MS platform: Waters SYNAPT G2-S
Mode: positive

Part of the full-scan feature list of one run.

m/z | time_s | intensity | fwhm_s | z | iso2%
743.0763 | 662 | 4.2e3 | 21 | - | -
752.8710 | 662 | 4.0e3 | 29 | - | -
660.4116 | 662 | 3.4e3 | 54 | - | -
744.4796 | 667 | 7.0e3 | 67 | - | -
735.4561 | 667 | 5.9e3 | 33 | - | -
820.5146 | 667 | 4.9e3 | 41 | - | -
702.4500 | 667 | 4.4e3 | 33 | - | -
726.6488 | 667 | 4.3e3 | 34 | - | -
828.5219 | 667 | 4.3e3 | 41 | - | -
723.6509 | 667 | 3.9e3 | 50 | - | -
760.2981 | 667 | 3.9e3 | 25 | - | -
704.4329 | 667 | 3.7e3 | 17 | - | -
804.5191 | 667 | 3.5e3 | 50 | - | -
734.2719 | 667 | 3.4e3 | 34 | - | -
665.4227 | 671 | 5.4e3 | 46 | - | -
713.4527 | 671 | 5.4e3 | 50 | - | -
753.4835 | 671 | 4.6e3 | 63 | - | -
761.2849 | 671 | 3.9e3 | 25 | - | -
795.5148 | 671 | 3.8e3 | 33 | - | -
697.4318 | 674 | 5.1e3 | 55 | - | -
772.2978 | 674 | 3.9e3 | 21 | - | -
686.4455 | 674 | 3.9e3 | 53 | - | -
819.5181 | 674 | 3.6e3 | 54 | - | -
750.4903 | 679 | 5.4e3 | 58 | - | -
738.4747 | 679 | 4.6e3 | 70 | - | -
741.4748 | 679 | 3.8e3 | 53 | 1 | -
734.6663 | 679 | 3.7e3 | 25 | - | -
814.5215 | 683 | 4.1e3 | 34 | - | -
779.4984 | 683 | 4.0e3 | 50 | - | -
696.9357 | 683 | 3.5e3 | 24 | - | -
706.4509 | 688 | 3.6e3 | 66 | - | -
682.2628 | 688 | 3.4e3 | 37 | - | -
783.5061 | 691 | 3.9e3 | 92 | - | -
698.4353 | 691 | 3.6e3 | 34 | - | -
749.4686 | 696 | 4.0e3 | 41 | - | -
784.5042 | 696 | 3.7e3 | 54 | - | -
727.4522 | 696 | 3.5e3 | 24 | - | -
685.4316 | 700 | 1.3e4 | 17 | - | -
765.4903 | 700 | 3.6e3 | 54 | - | -
788.5057 | 700 | 3.4e3 | 45 | - | -
707.4552 | 703 | 3.8e3 | 51 | - | -
747.4718 | 703 | 3.5e3 | 73 | - | -
764.4908 | 712 | 3.4e3 | 70 | - | -
749.4756 | 717 | 3.6e3 | 54 | - | -
698.4549 | 717 | 3.4e3 | 32 | - | -
703.4538 | 725 | 3.4e3 | 24 | - | -
714.4475 | 746 | 3.4e3 | 83 | - | -
751.3718 | 754 | 3.4e3 | 32 | - | -
701.4444 | 754 | 3.4e3 | 20 | - | -
719.4655 | 766 | 3.8e3 | 104 | - | -
742.4770 | 766 | 3.4e3 | 41 | - | -
170.0968 | 778 | 4.6e3 | 209 | - | -
124.0874 | 795 | 1.3e4 | 34 | - | -
146.9808 | 795 | 4.7e3 | 29 | - | -
746.4723 | 795 | 3.5e3 | 37 | - | -
103.9562 | 798 | 1.9e4 | 26 | - | -
144.9825 | 798 | 1.1e4 | 26 | - | -
105.9543 | 798 | 8.4e3 | 26 | - | -
748.4653 | 798 | 5.4e3 | 29 | - | -
359.2400 | 798 | 4.3e3 | 34 | - | -
757.4812 | 798 | 3.5e3 | 26 | - | -
765.4826 | 798 | 3.4e3 | 46 | - | -
719.4484 | 803 | 9.8e3 | 17 | - | -
767.3680 | 803 | 6.1e3 | 29 | - | -
747.5872 | 803 | 6.0e3 | 38 | - | -
787.4897 | 803 | 5.7e3 | 29 | - | -
755.8628 | 803 | 3.7e3 | 21 | - | -
760.5840 | 807 | 4.0e4 | 14 | - | -
782.5642 | 807 | 3.3e4 | 14 | - | -
806.5640 | 807 | 1.6e4 | 21 | - | -
758.5675 | 807 | 1.4e4 | 33 | - | -
805.5181 | 807 | 1.0e4 | 29 | - | -
769.4918 | 807 | 8.6e3 | 29 | - | -
113.9642 | 816 | 5.2e4 | 40 | - | -
241.8839 | 824 | 8.6e3 | 20 | 1 | 29
213.8891 | 824 | 6.3e3 | 17 | - | -
184.8850 | 824 | 4.0e3 | 20 | - | -
131.9304 | 828 | 1.0e4 | 17 | - | -
133.9281 | 828 | 5.3e3 | 17 | - | -
114.9714 | 841 | 3.6e3 | 51 | - | -
